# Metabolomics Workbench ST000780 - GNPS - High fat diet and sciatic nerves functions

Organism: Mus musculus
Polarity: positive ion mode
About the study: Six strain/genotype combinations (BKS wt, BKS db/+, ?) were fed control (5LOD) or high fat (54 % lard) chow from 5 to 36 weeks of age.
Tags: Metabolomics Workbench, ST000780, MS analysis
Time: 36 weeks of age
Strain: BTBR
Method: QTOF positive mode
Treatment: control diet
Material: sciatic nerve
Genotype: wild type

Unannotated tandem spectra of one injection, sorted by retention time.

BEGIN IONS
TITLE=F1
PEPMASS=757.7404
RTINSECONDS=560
83.0870 2
100.1121 31
184.0721 2
265.2751 1
337.2403 5
338.2415 3
341.2995 1
397.2900 1
484.3864 1
577.5709 3
616.5715 1
622.0682 1
675.5851 19
697.5878 9
739.6047 2
739.6268 4
757.7372 100
END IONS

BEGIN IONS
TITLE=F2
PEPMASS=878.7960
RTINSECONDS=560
59.0629 2
184.0739 2
186.0775 2
249.2254 2
263.2313 2
295.2226 2
313.2712 2
547.4712 3
549.4891 20
561.4849 22
563.4963 10
573.4868 8
575.5004 17
576.5115 5
577.4370 2
577.5144 54
579.4297 3
579.4667 19
587.5022 63
589.5156 17
591.5254 2
603.5418 4
604.4955 2
604.5173 3
605.4723 31
605.5537 5
606.5215 4
607.4886 17
661.5276 2
689.6437 15
695.6458 7
819.6395 4
819.6785 4
825.7272 7
843.7402 100
861.7474 14
END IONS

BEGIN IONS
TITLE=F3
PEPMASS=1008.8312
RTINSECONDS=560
264.2692 6
546.5273 8
564.5388 5
574.5516 6
576.5829 2
590.5400 4
592.5516 9
599.4984 3
601.5217 3
814.6780 14
828.7781 3
948.6315 7
950.7285 4
972.6841 3
990.8342 100
991.8167 4
1008.8412 49
END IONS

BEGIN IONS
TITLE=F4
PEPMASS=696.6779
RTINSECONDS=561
311.2576 6
339.2892 45
397.3679 49
425.3990 8
661.6118 100
679.6192 8
END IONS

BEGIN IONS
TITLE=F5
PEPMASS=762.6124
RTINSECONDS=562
135.1170 2
184.0730 11
237.2213 2
263.2368 3
311.2620 4
435.3466 2
463.3782 44
465.3939 59
467.4060 4
489.3943 22
491.4099 100
493.4235 4
517.4243 11
519.4410 37
521.4575 5
545.4554 8
547.4720 58
549.4862 2
573.4877 29
575.5043 49
601.5192 26
629.5527 2
680.6201 6
727.6241 2
745.6314 14
760.2123 2
END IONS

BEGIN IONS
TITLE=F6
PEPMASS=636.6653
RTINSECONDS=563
268.2987 25
286.3101 4
368.3879 10
601.5212 1
618.6512 34
636.6649 100
END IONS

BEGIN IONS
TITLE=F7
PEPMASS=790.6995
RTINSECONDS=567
184.0729 24
185.0760 5
489.3878 3
490.3964 8
491.3982 13
492.4110 19
493.4169 22
494.4280 7
495.4298 8
517.4199 8
518.4269 19
519.4307 25
520.4499 4
521.4509 7
544.4385 3
545.4550 9
546.4579 8
547.4630 16
548.4739 8
549.4792 12
550.4899 2
551.4897 3
572.4673 3
573.4794 9
574.4905 18
575.4926 28
577.5106 2
600.5029 3
601.5110 8
602.5244 4
603.5237 9
605.5473 100
675.6263 4
732.5444 5
755.6442 4
773.6513 18
END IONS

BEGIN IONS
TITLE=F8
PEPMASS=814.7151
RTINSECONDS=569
121.1014 2
135.1170 3
184.0736 24
185.0777 3
197.0813 10
198.0845 5
237.2210 2
261.2221 10
283.2277 2
311.2586 4
317.2487 3
337.2745 3
515.4089 6
517.4258 44
519.4408 100
543.4407 95
545.4562 12
547.4720 13
571.4728 86
573.4880 20
575.5029 14
597.4882 15
599.5027 25
601.5199 2
779.6548 12
796.6852 5
797.6619 63
812.0725 5
END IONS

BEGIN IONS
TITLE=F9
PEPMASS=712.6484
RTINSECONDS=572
239.2376 1
339.2884 3
340.2907 6
341.2962 3
411.3457 9
411.3792 3
412.3850 7
413.3896 6
439.3760 58
467.4072 14
495.4403 7
523.4702 10
551.4998 26
579.5318 8
676.6232 1
677.6329 34
695.6467 2
712.6464 100
END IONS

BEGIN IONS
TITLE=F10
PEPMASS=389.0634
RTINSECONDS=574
116.9686 31
134.9782 4
195.0366 100
371.0550 20
389.0674 6
END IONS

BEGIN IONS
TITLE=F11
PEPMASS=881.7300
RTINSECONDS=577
59.0627 6
184.0724 2
552.4993 1
563.4988 1
591.5304 1
592.5366 1
607.5148 1
608.4910 1
676.6116 1
687.6055 1
698.6075 1
698.6193 1
796.6544 5
821.6185 1
822.6073 2
846.7451 1
867.6663 1
868.6643 1
869.7326 1
872.7098 11
873.7158 11
878.8884 1
878.9686 1
881.7274 100
END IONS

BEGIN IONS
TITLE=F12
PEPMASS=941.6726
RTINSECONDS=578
116.9682 4
195.0363 100
941.6787 73
END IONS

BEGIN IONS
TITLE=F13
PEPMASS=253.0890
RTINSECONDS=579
59.0627 45
88.9384 3
114.9514 3
116.9681 74
134.9779 6
152.9886 3
195.0365 100
253.0909 10
END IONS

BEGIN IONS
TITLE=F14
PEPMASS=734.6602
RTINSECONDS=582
125.0023 3
184.0737 65
221.1908 3
255.1939 3
285.2440 3
313.2762 2
339.2891 12
356.9728 3
423.3908 3
425.3974 19
439.4234 2
451.4225 2
463.4174 4
475.3800 9
475.4104 3
477.3828 2
477.4214 4
479.4445 100
479.4907 3
489.4290 17
491.4084 3
491.4424 68
497.4704 2
503.4138 6
505.4261 12
517.4641 7
519.4756 46
537.5377 4
689.6434 22
717.6349 5
732.2058 3
734.6598 69
END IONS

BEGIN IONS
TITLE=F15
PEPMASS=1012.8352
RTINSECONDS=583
239.2361 1
265.2554 1
285.2415 1
311.2562 2
313.2737 17
339.2916 2
341.3049 1
373.2661 1
391.2910 1
401.2915 2
409.2939 2
411.3107 1
427.3064 4
429.3182 1
545.4526 1
549.4848 3
549.5121 1
551.5020 19
569.4468 1
569.5112 1
573.4883 1
577.5202 4
599.5005 1
710.6048 1
739.6127 1
817.6650 1
818.6268 1
818.6550 3
824.6996 1
832.8037 1
872.6896 1
894.7195 1
995.8554 1
1009.5607 1
1012.8351 100
END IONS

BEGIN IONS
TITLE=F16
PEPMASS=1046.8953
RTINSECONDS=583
262.2517 2
264.2683 4
427.3046 2
584.5735 2
602.5849 10
604.6045 2
612.6057 2
620.5974 2
628.6011 3
630.6149 3
1028.8813 76
1046.8905 100
END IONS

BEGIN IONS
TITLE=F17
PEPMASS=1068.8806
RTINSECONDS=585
184.0730 6
872.6973 2
873.7065 20
874.7127 85
1033.8792 5
1050.9014 13
1051.8877 3
1068.8741 100
END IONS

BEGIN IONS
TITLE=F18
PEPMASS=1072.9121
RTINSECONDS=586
264.2676 4
427.3051 2
610.5905 4
612.6008 2
624.6295 2
628.5991 16
630.6168 4
646.6084 3
1054.8976 87
1072.9036 100
END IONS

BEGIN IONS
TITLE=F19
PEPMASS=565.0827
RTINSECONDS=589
116.9684 3
195.0363 26
268.9503 3
310.9974 4
329.0067 12
353.0417 4
371.0548 100
565.0869 7
END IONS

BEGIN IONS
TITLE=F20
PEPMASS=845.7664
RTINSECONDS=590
59.0624 2
184.0734 47
185.0766 6
237.2215 2
263.2331 3
311.2582 4
544.4426 3
545.4519 14
546.4572 26
547.4681 41
548.4725 72
549.4749 22
550.4819 18
571.4730 4
572.4749 22
573.4821 66
574.4882 100
575.5000 22
576.5032 39
577.5056 3
599.4977 9
600.5021 14
601.5113 6
602.5150 11
603.5275 3
604.5278 4
660.5969 5
810.6935 9
828.7083 91
842.9937 4
843.0291 4
END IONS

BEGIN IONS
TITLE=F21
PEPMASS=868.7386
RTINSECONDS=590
121.1016 3
135.1168 3
149.1323 2
163.1479 2
237.2212 4
243.2104 4
245.2260 2
261.2216 16
263.2368 7
311.2579 7
317.2472 7
335.2570 3
337.2741 7
497.4338 2
523.4498 4
541.4566 2
569.4538 8
571.4670 92
573.4826 94
575.4996 6
595.4683 3
597.4824 100
599.4992 22
601.5154 4
615.4962 3
833.6991 19
851.7052 91
865.9471 7
868.7299 88
END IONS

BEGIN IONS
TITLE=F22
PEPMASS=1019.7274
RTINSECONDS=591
116.9687 6
195.0350 100
824.6765 2
825.6764 16
872.7069 3
1019.7187 85
END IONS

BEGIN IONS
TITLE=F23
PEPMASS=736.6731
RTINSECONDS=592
184.0748 2
185.0760 2
221.1883 3
257.2106 3
285.2467 4
463.4143 5
465.4161 2
477.3917 4
481.4615 100
491.4427 57
493.4420 3
493.4750 2
505.4265 12
505.4625 5
519.4738 47
533.5045 2
719.6356 3
736.6805 61
END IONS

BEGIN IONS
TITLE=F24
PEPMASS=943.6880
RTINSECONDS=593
116.9686 6
184.0821 2
195.0363 100
547.4653 7
577.5042 3
597.4760 4
793.7063 2
844.6661 6
861.6923 4
883.6492 3
883.6818 13
884.6554 2
884.7029 2
926.7759 4
END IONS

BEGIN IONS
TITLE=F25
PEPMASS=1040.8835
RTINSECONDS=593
184.0733 2
195.0384 1
237.0802 4
238.0837 2
267.2707 2
313.2722 6
339.2907 7
341.3055 3
401.2868 2
409.2954 1
411.3130 4
427.3080 6
429.3215 8
577.5248 12
579.5328 5
595.5235 2
604.6074 1
605.5566 2
605.6000 1
612.5837 1
622.6102 10
640.6236 19
845.6652 2
845.6936 2
846.6868 18
860.8322 2
987.7098 1
987.7563 2
987.7819 1
1005.8741 10
1005.9212 3
1022.8646 2
1022.8991 2
1022.9384 1
1023.8928 7
1040.8706 100
END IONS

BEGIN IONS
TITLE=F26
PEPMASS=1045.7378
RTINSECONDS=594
116.9699 5
195.0361 100
851.6709 6
851.7066 2
1045.7507 93
END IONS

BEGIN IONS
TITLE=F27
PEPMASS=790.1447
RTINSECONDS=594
86.0989 3
124.9996 4
135.1148 3
184.0735 77
185.0745 11
186.0799 4
205.1543 4
341.3084 5
519.4368 12
523.4667 10
603.5395 7
604.5454 7
605.5486 100
772.7512 6
END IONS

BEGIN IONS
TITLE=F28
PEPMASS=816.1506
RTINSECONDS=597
125.0015 5
184.0736 100
185.0761 6
428.0042 2
545.4579 6
549.4860 8
603.0488 2
622.0552 5
798.0587 2
798.0712 4
END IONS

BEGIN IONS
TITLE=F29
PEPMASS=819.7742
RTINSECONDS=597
135.1176 2
237.2221 6
238.2252 3
263.2374 3
311.2588 4
312.2618 3
519.4401 22
520.4424 34
521.4546 36
522.4568 49
524.4740 2
545.4557 13
546.4587 25
547.4681 80
548.4711 100
549.4818 4
550.4937 7
573.4859 30
574.4885 53
575.5015 23
576.5038 44
601.5170 3
602.5206 10
604.5350 3
784.6862 4
802.6961 27
817.0966 5
END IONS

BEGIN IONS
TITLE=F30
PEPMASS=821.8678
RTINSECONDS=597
238.2237 2
520.4415 8
521.4481 16
522.4547 22
523.4612 22
524.4639 16
546.4585 4
547.4667 21
548.4734 62
549.4766 100
550.4796 82
551.4901 2
573.4881 3
574.4888 11
575.4935 23
576.4989 27
577.5074 17
578.5117 16
603.5261 2
604.5292 3
786.6929 2
804.7024 15
END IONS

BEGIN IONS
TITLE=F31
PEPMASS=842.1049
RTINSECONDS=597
121.0979 3
184.0750 9
233.1967 5
313.2702 6
337.2781 2
339.2815 5
519.4366 6
521.4528 7
522.4831 3
523.4581 5
524.4553 2
543.4399 8
543.4645 2
545.4554 13
547.4702 8
547.4914 4
548.4712 5
548.4937 9
549.4831 33
550.4479 2
550.4832 22
569.4577 7
571.4684 36
573.4880 18
574.5054 3
575.4985 100
576.4928 5
576.5184 2
577.5175 24
597.4731 7
601.5196 3
603.5428 6
630.0167 3
825.6976 21
END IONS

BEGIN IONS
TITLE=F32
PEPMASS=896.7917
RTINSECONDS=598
203.1805 4
263.2373 4
269.2261 4
287.2336 4
311.2559 3
312.2625 3
337.2737 5
338.2763 3
339.2873 3
551.4973 4
573.4814 21
574.4866 61
575.4904 58
576.5043 5
577.5187 6
596.4683 7
597.4833 28
598.4879 33
599.4965 90
600.5029 25
601.5098 43
602.5181 5
603.5223 4
623.5030 4
624.5013 15
625.5083 23
861.7175 10
878.7208 3
879.7337 100
END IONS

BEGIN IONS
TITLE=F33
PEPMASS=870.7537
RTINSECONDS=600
135.1170 2
237.2215 4
245.2263 4
261.2215 6
263.2367 11
311.2581 6
319.2631 3
337.2734 7
525.4646 3
543.4727 2
571.4688 35
573.4824 100
574.4915 2
575.0545 6
575.4975 32
597.4826 2
597.5846 2
599.4978 91
601.5109 8
617.5088 2
835.7141 14
853.7209 78
867.9628 7
870.7462 58
END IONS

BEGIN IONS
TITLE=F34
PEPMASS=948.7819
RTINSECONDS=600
339.2898 1
381.2982 1
449.3622 2
464.3888 1
465.3956 2
491.3708 3
493.3885 16
495.4016 1
503.4071 5
504.4152 1
505.4235 3
507.3635 1
509.3865 2
533.4215 1
600.5057 1
601.5181 5
602.5259 1
603.5319 15
604.5344 1
605.5306 1
649.5612 1
651.5353 1
679.5706 2
748.6422 1
761.6556 1
763.6637 5
767.6382 1
773.6345 1
785.6704 2
791.6559 2
792.6716 5
802.7003 1
803.6910 3
803.7165 2
888.6520 1
948.7838 100
END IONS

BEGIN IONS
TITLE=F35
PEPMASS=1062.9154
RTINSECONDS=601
264.2683 7
600.6035 7
618.6161 12
1044.9131 100
1062.9235 39
END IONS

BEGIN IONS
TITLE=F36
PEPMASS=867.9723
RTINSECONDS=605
88.0767 7
184.0736 4
211.2058 3
219.2131 4
237.2229 10
239.2364 4
247.2323 3
265.2539 6
311.2595 7
519.4310 3
521.4566 60
522.4709 3
523.4656 8
525.4851 3
547.4722 83
549.4851 100
550.2615 3
552.5032 5
561.5619 3
565.8040 5
575.4989 64
577.5139 19
578.5189 6
580.5369 3
594.5167 6
603.5242 5
682.5842 3
683.5930 4
684.5618 3
799.6672 9
803.7192 3
808.5638 3
808.6169 4
832.7834 4
850.7180 4
850.8023 3
END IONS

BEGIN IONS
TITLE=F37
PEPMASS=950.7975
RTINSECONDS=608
130.1225 1
148.1334 1
227.1259 1
263.2356 1
265.2480 1
339.2897 2
380.2914 1
381.2976 1
449.3630 1
463.3758 2
464.3803 1
465.3895 4
491.3870 2
493.3874 19
509.3841 7
573.4932 1
575.5010 1
597.4832 4
599.5037 7
601.5175 5
602.5403 1
603.5333 14
605.5228 1
605.5529 2
619.5306 3
625.5150 1
651.5417 1
679.5721 2
763.6644 4
773.6230 2
774.6490 1
791.6620 1
792.6730 1
805.7264 1
879.7380 1
950.7975 100
END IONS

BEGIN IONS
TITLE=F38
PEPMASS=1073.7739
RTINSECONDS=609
116.9671 3
195.0357 100
825.6755 2
1073.7657 80
END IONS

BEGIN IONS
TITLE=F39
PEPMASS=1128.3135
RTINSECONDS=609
195.0314 1
207.0313 1
221.0816 2
239.0003 1
264.2657 1
265.2702 1
281.0519 4
295.0993 3
341.0106 1
355.0718 10
369.1228 1
415.0313 1
429.0882 13
503.0979 6
575.4965 2
577.1036 1
614.6241 1
615.6321 1
632.6449 2
633.6208 1
633.6600 1
847.7573 2
1067.7399 1
1073.9218 2
1106.3672 1
1109.9072 3
1109.9415 10
1109.9813 7
1110.9523 4
1111.2430 1
1111.2874 5
1128.3114 100
END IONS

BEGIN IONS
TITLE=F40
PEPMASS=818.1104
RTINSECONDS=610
184.0721 75
185.0783 29
186.0775 4
237.2152 3
355.0979 20
521.4316 12
521.4558 20
521.4897 4
545.4391 28
547.4678 100
549.4761 4
551.4794 12
551.5126 12
633.5716 21
760.5865 52
END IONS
